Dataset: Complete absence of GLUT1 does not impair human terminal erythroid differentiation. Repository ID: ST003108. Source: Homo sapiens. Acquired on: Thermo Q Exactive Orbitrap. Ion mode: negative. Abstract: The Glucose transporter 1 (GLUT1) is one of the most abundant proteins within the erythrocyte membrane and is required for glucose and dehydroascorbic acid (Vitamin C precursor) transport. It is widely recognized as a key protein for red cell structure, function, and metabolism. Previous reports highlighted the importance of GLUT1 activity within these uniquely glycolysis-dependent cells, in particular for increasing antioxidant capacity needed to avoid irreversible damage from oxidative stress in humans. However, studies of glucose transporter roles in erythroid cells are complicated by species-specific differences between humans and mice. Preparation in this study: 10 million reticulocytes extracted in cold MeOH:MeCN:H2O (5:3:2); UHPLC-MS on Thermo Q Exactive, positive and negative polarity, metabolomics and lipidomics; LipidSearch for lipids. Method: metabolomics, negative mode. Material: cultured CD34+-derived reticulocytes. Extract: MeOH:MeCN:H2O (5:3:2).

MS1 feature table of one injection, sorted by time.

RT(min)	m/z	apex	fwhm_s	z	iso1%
1.86	205.107	2.0e4	7	-	-
1.86	349.204	1.8e4	3	-	-
1.86	201.905	1.6e4	11	-	-
1.86	295.086	1.6e4	8	-	-
1.86	174.001	1.2e4	8	-	-
1.87	136.039	6.1e4	2	-	-
1.87	345.050	5.2e4	8	1	17
1.87	271.109	4.4e4	1	-	-
1.87	155.070	4.2e4	2	-	-
1.87	251.128	3.0e4	2	-	-
1.87	263.165	2.5e4	3	-	-
1.87	335.021	1.5e4	4	-	-
1.87	232.924	8.6e3	12	-	-
1.87	380.257	7.5e3	7	-	-
1.87	315.181	5.2e3	2	-	-
1.88	253.144	5.6e4	2	-	-
1.88	419.247	6.9e3	10	-	-
1.88	136.862	4.9e3	3	-	-
1.89	323.106	6.7e4	1	-	-
1.89	566.346	6.4e4	5	1	32
1.89	385.187	4.0e4	1	-	-
1.89	365.073	3.3e4	1	-	-
1.89	325.103	3.1e4	2	-	-
1.89	219.102	3.1e4	3	-	-
1.89	365.140	2.9e4	2	-	-
1.89	311.150	2.6e4	2	-	-
1.89	79.956	2.2e4	2	-	-
1.89	580.362	1.5e4	5	-	-
1.89	531.304	1.1e4	5	-	-
1.89	345.130	1.0e4	4	-	-
1.89	79.955	9.1e3	4	-	-
1.89	195.905	8.2e3	13	-	-
1.89	305.080	6.9e4	2	-	-
1.89	243.100	5.7e4	2	-	-
1.89	306.096	5.5e4	2	-	-
1.89	281.074	3.5e4	1	-	-
1.89	311.088	2.9e4	2	-	-
1.89	235.097	2.5e4	2	-	-
1.89	149.096	2.2e4	1	-	-
1.89	337.165	1.4e4	4	-	-
1.89	275.169	1.0e4	2	-	-
1.89	134.864	9.4e3	13	-	-
1.89	271.155	8.1e3	4	-	-
1.89	273.075	7.7e3	8	-	-
1.89	238.097	7.4e3	7	-	-
1.89	213.185	7.1e3	10	-	-
1.89	287.186	5.6e3	5	-	-
1.89	371.084	5.5e3	5	-	-
1.90	299.186	3.6e4	4	-	-
1.90	291.200	3.0e4	2	-	-
1.90	150.001	2.9e4	3	-	-
1.90	85.028	2.6e4	3	-	-
1.90	99.006	1.9e4	3	-	-
1.90	315.099	1.8e4	3	-	-
1.90	132.866	1.7e4	7	-	-
1.90	197.081	1.6e4	2	-	-
1.90	325.202	1.4e4	2	-	-
1.90	211.127	1.4e4	8	-	-
1.90	123.901	1.2e4	12	-	-
1.90	179.055	1.0e4	14	-	-
1.90	371.226	9.0e3	8	-	-
1.90	395.239	8.0e3	4	-	-
1.90	373.241	7.8e3	9	-	-
1.90	287.223	6.3e3	2	-	-
1.91	201.149	5.4e4	3	-	-
1.91	369.127	4.5e4	2	-	-
1.91	396.146	3.3e4	2	-	-
1.91	251.165	2.9e4	2	-	-
1.91	351.120	2.5e4	2	-	-
1.91	383.044	2.4e4	1	-	-
1.91	183.012	2.2e4	4	-	-
1.91	295.155	1.8e4	3	-	-
1.91	323.169	1.7e4	3	-	-
1.91	208.109	1.7e4	2	-	-
1.91	429.050	1.7e4	2	-	-
1.91	219.175	1.5e4	2	-	-
1.91	238.912	1.3e4	6	-	-
1.91	190.099	1.2e4	2	-	-
1.91	329.197	7.5e3	2	-	-
1.91	372.166	7.5e4	2	-	-
1.91	394.149	6.9e4	2	-	-
1.91	367.130	5.2e4	2	-	-
1.91	391.174	3.3e4	2	-	-
1.91	210.157	2.5e4	2	-	-
1.91	167.107	2.2e4	2	-	-
1.91	393.133	1.7e4	2	-	-
1.91	449.089	1.3e4	2	-	-
1.91	359.146	1.3e4	3	-	-
1.91	406.272	1.1e4	7	-	-
1.91	253.217	9.5e3	8	-	-
1.91	510.320	8.8e3	3	-	-
1.92	207.105	4.0e4	8	-	-
1.92	449.129	2.7e4	8	1	34
1.92	117.018	2.5e4	3	-	-
1.92	305.215	1.8e4	2	-	-
1.92	383.010	1.6e4	6	-	-
1.92	461.116	1.4e4	20	-	-
1.92	337.185	1.3e4	2	-	-
1.92	351.181	1.0e4	2	-	-
1.92	316.890	9.1e3	3	-	-
1.92	185.154	8.8e3	14	-	-
1.92	73.028	7.9e3	15	-	-
1.92	173.081	7.1e3	16	-	-
1.92	375.257	5.9e3	6	-	-
1.93	393.172	6.5e4	2	-	-
1.93	305.032	3.4e4	8	-	-
1.93	261.025	3.3e4	7	-	-
1.93	425.110	3.0e4	2	-	-
1.93	255.160	2.8e4	3	-	-
1.93	421.187	2.7e4	1	-	-
1.93	329.288	2.7e4	8	-	-
1.93	211.133	2.4e4	3	-	-
1.93	341.173	1.3e4	4	-	-
1.93	429.180	1.2e4	4	-	-
1.93	306.200	1.2e4	5	-	-
1.93	367.160	9.6e3	4	-	-
1.93	283.192	8.2e3	4	-	-
1.93	855.595	8.1e3	2	-	-
1.93	815.554	7.7e3	2	-	-
1.94	257.175	5.2e4	2	-	-
1.94	421.227	3.7e4	2	-	-
1.94	237.149	9.7e3	3	-	-
1.94	383.175	9.2e3	4	-	-
1.94	346.151	9.0e3	2	-	-
1.94	832.607	8.9e3	3	-	-
1.94	122.031	6.1e3	2	-	-
1.94	253.144	4.3e4	2	-	-
1.94	216.853	3.6e4	10	-	-
1.94	411.239	3.4e4	2	-	-
1.94	323.189	2.9e4	2	-	-
1.94	71.012	1.7e4	2	-	-
1.95	433.093	6.2e4	2	-	-
1.95	573.331	6.1e4	1	-	-
1.95	655.365	4.2e4	1	-	-
1.95	447.216	3.5e4	1	-	-
1.95	705.423	3.4e4	1	-	-
1.95	367.108	3.2e4	2	-	-
1.95	394.127	3.0e4	2	-	-
1.95	474.234	2.8e4	2	-	-
1.95	270.207	2.5e4	2	-	-
1.95	367.216	2.4e4	2	-	-
1.95	619.370	2.0e4	2	-	-
1.95	429.151	1.7e4	2	-	-
1.96	633.383	6.8e4	1	1	41
1.96	192.115	6.4e4	1	-	-
1.96	307.195	5.4e4	2	-	-
1.96	99.007	4.8e4	1	-	-
1.96	677.358	4.3e4	2	1	54
1.96	71.012	4.3e4	1	-	-
1.96	205.122	4.2e4	1	-	-
1.96	391.153	2.3e4	2	-	-
1.96	343.213	2.1e4	2	-	-
1.96	341.160	1.8e4	4	-	-
1.96	100.932	1.3e4	7	-	-
1.96	369.106	1.2e4	2	-	-
1.96	223.097	1.0e4	4	-	-
1.96	524.299	7.2e4	2	1	28
1.96	409.096	7.0e4	2	-	-
1.96	625.336	6.7e4	1	-	-
1.96	235.170	6.7e4	3	-	-
1.96	401.302	6.4e4	2	-	-
1.96	404.276	4.7e4	2	-	-
1.96	377.257	4.4e4	1	-	-
1.96	321.220	3.0e4	3	-	-
1.96	151.075	2.5e4	2	-	-
1.96	619.348	1.8e4	1	-	-
1.96	164.083	1.7e4	2	-	-
1.96	180.032	8.0e3	3	-	-
1.97	345.147	6.4e4	2	-	-
1.97	417.210	5.3e4	2	-	-
1.97	355.152	3.5e4	1	-	-
1.97	353.215	2.8e4	2	-	-
1.97	347.144	2.0e4	5	-	-
1.97	482.254	1.9e4	8	-	-
1.97	380.257	1.4e4	4	-	-
1.97	817.578	1.4e4	7	-	-
1.97	350.233	4.9e4	2	-	-
1.97	351.034	3.1e4	2	-	-
1.97	737.537	3.0e4	6	-	-
1.97	764.555	2.5e4	8	-	-
1.97	852.576	2.1e4	7	-	-
1.97	373.045	1.8e4	3	-	-
1.98	299.043	6.1e4	2	-	-
1.98	305.067	5.0e4	2	-	-
1.98	315.058	3.9e4	2	-	-
1.98	622.336	3.5e4	2	1	32
1.98	252.100	2.7e4	2	-	-
1.98	608.321	2.1e4	2	-	-
1.99	295.155	4.7e4	2	-	-
1.99	229.180	4.3e4	3	-	-
1.99	513.309	4.2e4	2	-	-
1.99	211.126	1.6e4	2	-	-
2.00	160.934	7.2e4	3	-	-
2.00	192.066	5.2e4	2	-	-
2.00	161.912	4.2e4	4	-	-
2.00	277.144	4.1e4	2	-	-
2.00	115.919	3.7e4	3	-	-
2.00	91.020	3.6e4	3	-	-
2.00	273.153	2.7e4	2	-	-
2.00	150.888	2.3e4	2	-	-
2.00	311.117	2.2e4	12	-	-
2.00	159.938	2.0e4	3	-	-
2.00	237.149	1.5e4	5	-	-
2.00	137.023	7.1e3	3	-	-
2.00	449.312	7.0e4	2	1	20
2.00	281.175	5.0e4	2	-	-
2.00	551.380	3.7e4	2	1	41
2.00	271.191	3.6e4	2	-	-
2.00	309.205	3.3e4	2	-	-
2.00	383.174	2.4e4	5	-	-
2.00	299.186	2.1e4	3	-	-
2.00	409.262	2.0e4	2	-	-
2.00	482.756	1.7e4	6	-	-
2.00	437.267	1.5e4	2	-	-
2.00	738.540	1.1e4	7	-	-
2.00	784.512	1.0e4	6	-	-
2.00	481.299	7.3e3	2	-	-
2.01	275.036	5.7e4	1	-	-
2.01	251.165	5.4e4	3	-	-
2.01	241.039	4.3e4	2	-	-
2.01	349.242	3.2e4	1	-	-
2.01	594.122	2.2e4	4	-	-
2.01	379.216	2.0e4	1	-	-
2.01	299.026	2.0e4	3	-	-
2.01	764.523	1.8e4	8	-	-
2.01	267.160	1.8e4	3	-	-
2.01	150.008	1.5e4	1	-	-
2.01	279.233	1.3e4	5	-	-
2.01	724.527	1.2e4	6	-	-
2.01	714.508	1.2e4	7	-	-
2.01	421.263	9.3e3	5	-	-
2.01	166.043	8.9e3	6	-	-
2.01	289.144	7.4e4	1	-	-
2.01	227.021	7.0e4	2	-	-
2.01	285.065	6.8e4	2	-	-
2.01	219.175	6.7e4	2	1	21
2.01	840.574	5.7e4	8	1	53
2.01	761.581	5.2e4	7	1	37
2.01	237.113	5.0e4	1	-	-
2.01	832.511	4.6e4	9	1	46
2.01	554.346	4.5e4	3	1	28
2.01	74.988	3.7e4	2	-	-
2.01	207.138	3.5e4	2	-	-
2.01	862.558	3.3e4	1	-	-
2.01	389.274	3.2e4	6	-	-
2.01	830.497	3.2e4	4	1	55
2.01	843.551	3.2e4	2	-	-
2.01	745.552	3.1e4	5	1	49
2.01	854.591	2.9e4	7	1	72
2.01	832.606	2.8e4	4	1	39
2.01	816.574	2.7e4	5	-	-
2.01	773.581	2.6e4	5	-	-
2.01	816.533	2.3e4	2	-	-
2.01	796.513	2.2e4	4	-	-
2.01	817.538	1.9e4	7	-	-
2.01	782.498	1.8e4	8	1	54
2.01	911.456	1.8e4	6	-	-
2.01	789.549	1.8e4	8	-	-
2.01	765.559	1.7e4	3	-	-
2.01	568.361	1.6e4	3	-	-
2.01	92.020	1.5e4	1	-	-
2.01	733.550	1.4e4	9	-	-
2.01	118.931	1.2e4	15	-	-
2.01	858.524	1.2e4	3	-	-
2.01	687.546	1.2e4	6	-	-
2.01	794.570	1.2e4	5	-	-
2.01	185.081	7.7e3	2	-	-
2.02	245.121	6.8e4	2	-	-
2.02	155.106	5.9e4	2	-	-
2.02	786.532	3.5e4	5	1	52
2.02	405.267	3.0e4	15	-	-
2.02	283.191	2.4e4	4	-	-
2.02	744.555	2.2e4	5	-	-
2.02	760.513	1.7e4	8	-	-
2.02	742.538	1.7e4	9	-	-
2.02	819.550	1.6e4	7	-	-
2.02	790.596	1.5e4	3	-	-
2.02	800.544	1.4e4	5	-	-
2.02	444.142	1.3e4	6	-	-
2.02	825.548	1.2e4	6	-	-
2.02	850.561	1.2e4	6	-	-
2.02	357.228	1.1e4	2	-	-
2.02	90.026	5.8e3	5	-	-
2.03	259.137	7.0e4	1	-	-
2.03	689.427	6.5e4	1	1	52
2.03	297.170	5.5e4	4	-	-
2.03	191.107	5.2e4	2	-	-
2.03	429.180	1.7e4	7	-	-
2.03	349.202	1.5e4	1	-	-
2.03	567.332	4.5e4	1	-	-
2.03	441.249	4.3e4	1	-	-
2.03	347.015	3.6e4	1	-	-
2.03	477.247	3.3e4	1	-	-
2.03	87.042	2.8e4	1	-	-
2.03	375.217	2.8e4	2	-	-
2.03	485.275	2.7e4	2	-	-
2.03	128.009	2.7e4	4	-	-
2.03	135.063	2.4e4	1	-	-
2.03	87.044	2.3e4	1	-	-
2.03	255.160	9.8e3	3	-	-
2.03	513.237	8.7e3	5	-	-
2.04	716.523	4.1e4	8	-	-
2.04	910.454	3.4e4	7	-	-
2.04	483.275	2.5e4	2	-	-
2.04	861.553	2.2e4	1	-	-
2.04	749.572	2.0e4	8	-	-
2.04	287.186	2.0e4	2	-	-
2.04	804.568	1.5e4	5	-	-
2.04	167.107	1.5e4	5	-	-
2.04	863.561	1.5e4	2	-	-
2.04	722.512	1.4e4	8	-	-
2.04	761.516	1.2e4	5	-	-
2.04	266.103	1.2e4	2	-	-
2.04	180.066	1.2e4	2	-	-
2.04	451.291	1.2e4	4	-	-
2.04	860.543	1.1e4	6	-	-
2.04	253.144	1.1e4	2	-	-
2.04	888.575	1.0e4	2	-	-
2.04	793.559	9.2e3	3	-	-
2.04	769.557	6.9e3	2	-	-
2.04	219.175	5.8e4	2	-	-
2.04	752.557	2.9e4	7	-	-
2.04	166.062	2.4e4	1	-	-
2.04	367.159	1.7e4	3	-	-
2.04	139.039	1.4e4	2	-	-
2.04	390.275	9.4e3	5	-	-
2.05	243.196	5.1e4	3	-	-
2.05	233.154	1.7e4	3	-	-
2.05	323.186	1.2e4	3	-	-
2.05	319.191	9.9e3	3	-	-
2.05	95.023	7.7e3	2	-	-
2.06	258.052	3.2e4	2	-	-
2.06	219.102	2.3e4	2	-	-
2.06	261.149	1.9e4	2	-	-
2.06	243.160	1.7e4	2	-	-
2.06	417.267	9.2e3	3	-	-
2.06	225.007	9.0e3	2	-	-
2.06	205.122	8.4e3	2	-	-
2.06	411.169	6.6e4	4	1	24
2.06	387.194	6.5e4	2	-	-
2.06	283.264	5.8e4	4	-	-
2.06	473.385	4.7e4	3	1	31
2.06	285.207	4.7e4	2	-	-
2.06	468.289	3.6e4	6	-	-
2.06	408.267	3.2e4	6	-	-
2.06	391.288	3.0e4	6	-	-
2.06	767.542	2.8e4	7	-	-
2.06	467.232	2.7e4	7	-	-
2.06	377.273	2.5e4	2	-	-
2.06	267.114	2.4e4	3	-	-
2.06	403.288	2.3e4	2	-	-
2.06	357.247	2.2e4	6	-	-
2.06	403.252	2.1e4	11	-	-
2.06	339.236	2.0e4	3	-	-
2.06	343.171	1.8e4	2	-	-
2.06	779.578	1.8e4	6	-	-
2.06	235.133	1.8e4	2	-	-
2.06	702.596	1.6e4	3	-	-
2.06	403.325	1.6e4	3	-	-
2.06	313.238	1.6e4	3	-	-
2.06	367.261	1.5e4	2	-	-
2.06	333.207	1.4e4	2	-	-
2.06	417.340	1.3e4	4	-	-
2.07	306.200	7.0e4	3	-	-
2.07	445.238	4.2e4	3	-	-
2.07	449.294	4.0e4	3	1	39
2.07	391.305	3.7e4	2	1	27
2.07	366.220	3.3e4	3	-	-
2.07	391.316	3.2e4	4	-	-
2.07	534.408	3.2e4	3	-	-
2.07	425.185	2.8e4	3	-	-
2.07	299.044	2.7e4	1	-	-
2.07	257.212	2.1e4	2	-	-
2.07	359.262	1.9e4	12	-	-
2.07	166.992	1.9e4	3	-	-
2.07	533.352	1.8e4	5	-	-
2.07	343.267	1.6e4	3	-	-
2.07	617.481	1.5e4	2	-	-
2.07	171.138	1.5e4	2	-	-
2.07	181.122	1.4e4	2	-	-
2.07	239.165	1.4e4	6	-	-
2.07	144.044	1.2e4	4	-	-
2.07	641.572	1.1e4	2	-	-
2.08	463.328	7.3e4	1	-	-
2.08	253.181	2.9e4	2	-	-
2.09	443.141	7.4e4	3	-	-
2.09	788.547	6.7e4	3	-	-
2.09	221.117	6.5e4	2	-	-
2.09	297.153	6.4e4	2	-	-
2.09	232.178	6.3e4	2	-	-
2.09	768.553	5.2e4	2	-	-
2.09	710.973	4.9e4	2	-	-
2.09	741.527	4.2e4	3	-	-
2.09	180.033	4.1e4	4	-	-
2.09	593.325	4.0e4	3	-	-
2.10	723.980	2.9e4	3	-	-
2.10	118.898	3.0e4	3	-	-
2.12	249.149	3.6e4	2	-	-
2.12	359.184	3.2e4	3	-	-
2.12	223.133	3.0e4	1	-	-
